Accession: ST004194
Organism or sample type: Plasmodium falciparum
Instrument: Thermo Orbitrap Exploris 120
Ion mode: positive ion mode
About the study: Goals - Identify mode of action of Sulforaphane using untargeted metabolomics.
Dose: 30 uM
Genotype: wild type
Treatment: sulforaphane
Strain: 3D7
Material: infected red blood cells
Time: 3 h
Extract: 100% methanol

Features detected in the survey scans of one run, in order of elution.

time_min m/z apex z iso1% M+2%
12.22 234.145 2.1e5 - - -
12.24 458.861 7.7e5 - - -
12.24 556.838 4.2e5 - - -
12.25 360.884 7.3e5 - - -
12.25 578.820 4.5e5 - - -
12.25 676.797 3.6e5 - - -
12.25 102.128 3.2e5 - - -
12.27 144.982 1.9e6 - - -
12.27 600.802 9.2e5 - - -
12.27 480.843 9.0e5 - - -
12.27 146.980 8.5e5 - - -
12.27 227.168 3.7e5 - - -
12.27 818.737 3.2e5 - - -
12.27 698.779 3.1e5 - - -
12.27 340.748 3.1e5 - - -
12.28 382.866 1.7e6 - - -
12.28 502.825 8.2e5 - - -
12.28 720.761 3.5e5 - - -
12.28 796.756 3.0e5 - - -
12.28 465.337 2.3e5 - - -
12.28 840.720 2.3e5 - - -
12.30 395.215 2.0e6 1 19 -
12.30 744.083 1.0e6 1 36 -
12.30 622.784 7.9e5 - - -
12.30 742.742 4.3e5 - - -
12.31 142.948 1.8e6 - - -
12.31 404.848 6.7e5 - - -
12.31 621.384 4.1e5 1 35 -
12.31 524.807 3.4e5 - - -
12.31 644.766 3.0e5 - - -
12.31 862.702 2.2e5 - - -
12.33 74.096 1.9e6 - - -
12.33 464.335 1.4e6 - - -
12.33 284.889 8.0e5 - - -
12.33 426.829 3.7e5 - - -
12.33 229.182 2.9e5 - - -
12.33 546.789 2.6e5 - - -
12.34 306.871 7.6e5 - - -
12.34 285.743 4.4e5 - - -
12.34 372.545 3.4e5 - - -
